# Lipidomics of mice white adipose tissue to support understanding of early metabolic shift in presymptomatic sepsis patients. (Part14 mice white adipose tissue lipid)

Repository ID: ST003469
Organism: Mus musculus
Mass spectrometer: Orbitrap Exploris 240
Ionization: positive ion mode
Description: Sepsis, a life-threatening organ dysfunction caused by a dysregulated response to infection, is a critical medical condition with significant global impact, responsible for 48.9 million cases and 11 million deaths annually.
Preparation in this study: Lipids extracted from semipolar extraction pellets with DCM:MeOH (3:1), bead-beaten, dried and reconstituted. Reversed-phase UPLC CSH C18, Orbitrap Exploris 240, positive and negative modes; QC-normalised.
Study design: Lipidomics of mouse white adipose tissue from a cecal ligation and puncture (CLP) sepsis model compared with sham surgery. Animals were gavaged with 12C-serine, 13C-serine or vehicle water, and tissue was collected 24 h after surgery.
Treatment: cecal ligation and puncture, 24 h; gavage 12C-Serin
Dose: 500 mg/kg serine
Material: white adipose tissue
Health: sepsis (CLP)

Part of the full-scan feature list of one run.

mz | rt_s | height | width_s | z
1424.445 | 868 | 4.1e7 | 3 | 1
1397.413 | 868 | 9.1e6 | 5 | 1
1057.276 | 868 | 6.9e6 | 5 | 1
1056.276 | 868 | 6.4e6 | 5 | -
1410.421 | 868 | 6.1e6 | 5 | 1
1070.328 | 868 | 1.6e7 | 4 | 1
1396.411 | 868 | 6.5e6 | 5 | -
202.078 | 868 | 4.2e6 | 4 | 1
592.676 | 874 | 7.7e6 | 4 | 1
906.259 | 874 | 7.1e6 | 4 | 1
1323.323 | 875 | 4.2e6 | 18 | 1
1188.373 | 876 | 1.1e8 | 4 | 1
1244.436 | 876 | 1.0e7 | 3 | 1
682.598 | 876 | 8.8e6 | 4 | 1
708.614 | 878 | 1.1e7 | 5 | 1
1206.302 | 878 | 6.5e6 | 5 | 1
1470.430 | 881 | 4.1e6 | 4 | 1
1442.403 | 882 | 1.9e8 | 4 | 1
1498.464 | 882 | 8.9e6 | 4 | 1
1144.347 | 885 | 8.6e6 | 3 | 1
1008.364 | 886 | 6.3e6 | 4 | 1
642.603 | 887 | 4.8e6 | 4 | 1
647.559 | 888 | 7.5e6 | 5 | 1
1262.393 | 891 | 7.9e7 | 3 | 1
1318.455 | 891 | 9.2e6 | 3 | 1
772.685 | 898 | 1.9e7 | 7 | 1
699.596 | 898 | 1.7e7 | 6 | 1
721.578 | 898 | 9.6e6 | 8 | 1
1218.366 | 900 | 4.9e6 | 3 | 1
1082.383 | 903 | 4.6e6 | 3 | 1
1336.412 | 905 | 4.5e7 | 4 | 1
1392.474 | 905 | 6.5e6 | 3 | 1
1410.430 | 917 | 3.2e7 | 3 | 1
1466.492 | 917 | 4.2e6 | 3 | 1
892.740 | 922 | 6.0e6 | 4 | 1
790.692 | 926 | 4.6e6 | 5 | 1
1484.449 | 929 | 1.4e7 | 3 | 1
816.708 | 929 | 9.7e6 | 5 | 1
821.663 | 929 | 4.6e6 | 5 | 1
847.679 | 933 | 7.8e6 | 5 | 1
898.785 | 933 | 6.7e6 | 6 | 1
863.653 | 933 | 4.7e6 | 5 | 1
842.723 | 934 | 1.9e7 | 5 | 1
868.739 | 936 | 5.9e7 | 5 | 1
873.694 | 936 | 1.8e7 | 4 | 1
924.801 | 936 | 1.3e7 | 5 | 1
889.668 | 936 | 1.0e7 | 4 | 1
910.786 | 936 | 9.4e6 | 5 | 1
915.265 | 936 | 5.0e6 | 3 | 2
894.755 | 938 | 1.2e8 | 4 | 1
950.817 | 938 | 3.0e7 | 4 | 1
899.710 | 938 | 2.6e7 | 5 | 1
936.802 | 938 | 1.7e7 | 4 | 1
922.786 | 938 | 1.5e7 | 4 | 1
915.684 | 938 | 1.5e7 | 5 | 1
952.775 | 945 | 9.5e6 | 4 | 2
952.274 | 945 | 5.0e6 | 4 | -
792.708 | 947 | 9.6e6 | 5 | 1
839.653 | 947 | 5.0e6 | 5 | 1
848.768 | 947 | 4.2e6 | 5 | 1
874.785 | 947 | 1.7e7 | 5 | 1
823.679 | 947 | 1.1e7 | 5 | 1
860.770 | 947 | 8.4e6 | 4 | 1
818.723 | 948 | 5.2e7 | 5 | 1
849.694 | 949 | 2.4e7 | 5 | 1
886.786 | 949 | 2.0e7 | 5 | 1
920.770 | 949 | 1.3e7 | 5 | 1
865.668 | 949 | 1.1e7 | 5 | 1
844.739 | 950 | 1.9e8 | 5 | 1
900.801 | 950 | 4.1e7 | 6 | 1
870.754 | 951 | 5.3e8 | 5 | 1
926.817 | 951 | 8.9e7 | 7 | 1
912.802 | 951 | 3.5e7 | 5 | 1
875.710 | 951 | 3.3e7 | 5 | 1
891.684 | 951 | 1.5e7 | 4 | 1
989.784 | 953 | 1.1e7 | 3 | 2
989.282 | 953 | 4.4e6 | 3 | -
896.770 | 955 | 8.8e8 | 4 | 1
952.833 | 955 | 1.5e8 | 4 | 1
938.817 | 955 | 3.7e7 | 5 | 1
901.725 | 955 | 3.5e7 | 6 | 1
202.078 | 955 | 1.0e7 | 8 | 1
924.801 | 955 | 5.4e7 | 4 | 1
917.700 | 955 | 1.6e7 | 7 | 1
756.689 | 956 | 7.9e6 | 9 | 1
700.628 | 957 | 1.0e7 | 8 | 1
946.786 | 957 | 4.8e6 | 4 | 1
922.785 | 957 | 1.3e7 | 7 | 1
832.739 | 957 | 1.2e7 | 5 | 1
888.800 | 958 | 4.2e6 | 4 | 1
858.755 | 960 | 2.0e7 | 6 | 1
863.710 | 961 | 6.4e6 | 5 | 1
884.770 | 961 | 1.7e7 | 5 | 1
889.726 | 961 | 5.7e6 | 5 | 1
825.694 | 965 | 9.9e6 | 3 | 1
850.784 | 965 | 4.3e6 | 3 | 1
922.786 | 965 | 2.0e7 | 4 | 1
794.723 | 965 | 1.2e7 | 4 | 1
862.786 | 965 | 8.9e6 | 5 | 1
876.799 | 966 | 2.4e7 | 5 | 1
820.739 | 967 | 8.7e7 | 5 | 1
888.801 | 967 | 2.5e7 | 5 | 1
851.710 | 967 | 2.1e7 | 5 | 1
867.684 | 967 | 7.7e6 | 5 | 1
846.754 | 967 | 5.5e8 | 5 | 1
902.817 | 967 | 1.1e8 | 5 | 1
893.699 | 968 | 9.1e6 | 9 | 1
1063.802 | 968 | 4.3e6 | 3 | 2
877.725 | 969 | 2.5e7 | 8 | 1
872.770 | 969 | 1.1e9 | 6 | 1
928.832 | 969 | 2.2e8 | 5 | 1
914.817 | 969 | 3.7e7 | 7 | 1
943.848 | 969 | 4.4e6 | 6 | 1
203.086 | 969 | 4.3e6 | 6 | -
202.078 | 970 | 2.1e7 | 7 | 1
898.786 | 971 | 1.4e9 | 5 | 1
954.848 | 971 | 2.4e8 | 5 | 1
940.833 | 971 | 4.4e7 | 5 | 1
968.865 | 971 | 5.6e6 | 5 | 1
872.682 | 971 | 5.4e6 | 6 | -
982.881 | 971 | 4.6e6 | 5 | 1
939.809 | 971 | 4.3e6 | 3 | -
926.816 | 972 | 3.5e7 | 6 | 1
903.741 | 973 | 2.8e7 | 7 | 1
919.716 | 973 | 1.2e7 | 6 | 1
924.801 | 973 | 2.4e7 | 6 | 1
922.785 | 973 | 5.3e6 | 4 | -
980.863 | 974 | 4.5e6 | 4 | 1
834.755 | 976 | 1.3e7 | 6 | 1
1100.812 | 976 | 4.2e6 | 3 | 2
890.816 | 977 | 4.7e6 | 6 | 1
860.770 | 977 | 3.3e7 | 5 | 1
916.832 | 977 | 1.3e7 | 4 | 1
865.726 | 977 | 9.1e6 | 4 | 1
886.786 | 978 | 2.9e7 | 5 | 1
942.848 | 978 | 1.1e7 | 5 | 1
891.741 | 978 | 8.3e6 | 5 | 1
907.715 | 979 | 4.2e6 | 5 | 1
912.802 | 980 | 4.6e6 | 5 | 1
853.726 | 983 | 1.6e7 | 4 | 1
869.699 | 983 | 5.9e6 | 4 | 1
827.710 | 983 | 5.0e6 | 3 | 1
864.802 | 983 | 5.0e6 | 3 | 1
822.755 | 984 | 5.8e7 | 4 | 1
890.817 | 984 | 1.8e7 | 5 | 1
878.815 | 984 | 1.6e7 | 3 | 1
848.770 | 985 | 3.4e8 | 5 | 1
879.741 | 985 | 2.0e7 | 8 | 1
895.716 | 985 | 7.4e6 | 8 | 1
904.832 | 985 | 7.4e7 | 5 | 1
874.786 | 986 | 1.1e9 | 5 | 1
930.848 | 986 | 2.0e8 | 5 | 1
916.833 | 986 | 3.4e7 | 7 | 1
915.816 | 986 | 4.3e6 | 3 | -
900.801 | 987 | 1.0e9 | 5 | 1
202.078 | 987 | 2.1e7 | 5 | 1
984.894 | 987 | 4.5e6 | 5 | 1
956.864 | 987 | 1.6e8 | 5 | 1
942.849 | 987 | 2.9e7 | 6 | 1
926.817 | 988 | 5.4e7 | 4 | 1
928.831 | 988 | 3.6e7 | 5 | 1
982.881 | 989 | 7.0e6 | 4 | 1
905.757 | 989 | 2.3e7 | 7 | 1
921.731 | 989 | 9.4e6 | 6 | 1
836.770 | 993 | 4.2e6 | 5 | 1
862.786 | 993 | 1.2e7 | 5 | 1
867.741 | 993 | 4.4e6 | 5 | 1
888.802 | 995 | 1.4e7 | 6 | 1
893.757 | 995 | 5.3e6 | 6 | 1
945.868 | 995 | 4.3e6 | 6 | 1
914.817 | 995 | 6.1e6 | 4 | 1
850.786 | 1001 | 1.0e8 | 3 | 1
932.864 | 1001 | 8.2e7 | 4 | 1
906.847 | 1001 | 2.9e7 | 4 | 1
918.849 | 1001 | 2.4e7 | 5 | 1
892.833 | 1001 | 7.3e6 | 5 | 1
202.078 | 1001 | 6.6e6 | 5 | 1
897.731 | 1001 | 6.5e6 | 7 | 1
855.742 | 1001 | 6.4e6 | 5 | 1
876.801 | 1002 | 3.7e8 | 4 | 1
902.817 | 1002 | 3.3e8 | 4 | 1
958.880 | 1002 | 5.7e7 | 5 | 1
881.757 | 1002 | 2.0e7 | 6 | 1
928.833 | 1003 | 4.6e7 | 4 | 1
944.864 | 1003 | 1.9e7 | 5 | 1
923.747 | 1003 | 6.6e6 | 7 | 1
907.772 | 1003 | 1.7e7 | 7 | 1
984.895 | 1003 | 7.0e6 | 4 | 1
900.801 | 1010 | 7.5e6 | 3 | 1
874.785 | 1010 | 6.8e6 | 3 | 1
898.786 | 1010 | 6.5e6 | 3 | 1
872.771 | 1010 | 4.9e6 | 3 | 1
900.800 | 1015 | 5.0e6 | 3 | 1
874.785 | 1015 | 4.7e6 | 3 | 1
898.786 | 1015 | 4.3e6 | 3 | 1
930.849 | 1018 | 6.0e6 | 5 | 1
904.833 | 1018 | 1.3e7 | 4 | 1
960.895 | 1018 | 7.0e6 | 4 | 1
878.817 | 1018 | 5.7e6 | 4 | 1
909.788 | 1018 | 5.2e6 | 5 | 1
900.800 | 1026 | 1.7e7 | 3 | 1
874.785 | 1026 | 1.6e7 | 3 | 1
898.786 | 1026 | 1.5e7 | 3 | 1
872.771 | 1026 | 1.2e7 | 3 | 1
896.772 | 1026 | 5.4e6 | 3 | 1
900.800 | 1037 | 3.8e7 | 3 | 1
874.785 | 1037 | 3.4e7 | 3 | 1
898.786 | 1037 | 3.3e7 | 3 | 1
872.771 | 1037 | 2.5e7 | 3 | 1
848.771 | 1037 | 8.9e6 | 3 | -
928.833 | 1037 | 8.4e6 | 3 | 1
930.848 | 1037 | 8.2e6 | 3 | 1
956.864 | 1037 | 6.5e6 | 3 | -
846.756 | 1037 | 6.5e6 | 3 | -
870.757 | 1037 | 5.7e6 | 3 | -
954.849 | 1037 | 5.6e6 | 3 | -
926.818 | 1037 | 4.9e6 | 3 | -
900.800 | 1103 | 4.9e7 | 3 | 1
874.785 | 1103 | 4.5e7 | 3 | 1
898.786 | 1103 | 4.2e7 | 3 | 1
872.771 | 1103 | 3.2e7 | 3 | 1
930.847 | 1103 | 1.2e7 | 3 | 1
928.833 | 1103 | 1.2e7 | 3 | -
848.770 | 1103 | 1.1e7 | 3 | -
956.863 | 1103 | 1.0e7 | 3 | -
954.849 | 1103 | 8.7e6 | 3 | -
904.829 | 1103 | 8.0e6 | 5 | -
846.755 | 1103 | 7.7e6 | 4 | -
870.756 | 1103 | 7.0e6 | 5 | -
900.800 | 1133 | 8.4e6 | 3 | 1
874.785 | 1133 | 7.5e6 | 3 | 1
898.785 | 1133 | 7.1e6 | 3 | 1
872.770 | 1133 | 5.6e6 | 3 | 1
902.815 | 1133 | 4.6e6 | 3 | 1
900.800 | 1151 | 5.6e6 | 3 | 1
874.785 | 1151 | 5.2e6 | 3 | 1
898.785 | 1151 | 4.8e6 | 3 | 1
900.800 | 1206 | 9.8e6 | 3 | 1
874.785 | 1206 | 8.9e6 | 3 | 1
898.786 | 1206 | 8.5e6 | 3 | 1
872.770 | 1206 | 6.4e6 | 3 | 1
902.814 | 1206 | 5.2e6 | 3 | -
900.801 | 1212 | 9.1e6 | 3 | 1
874.785 | 1212 | 8.3e6 | 3 | 1
898.785 | 1212 | 7.8e6 | 3 | 1
872.770 | 1212 | 5.9e6 | 3 | 1
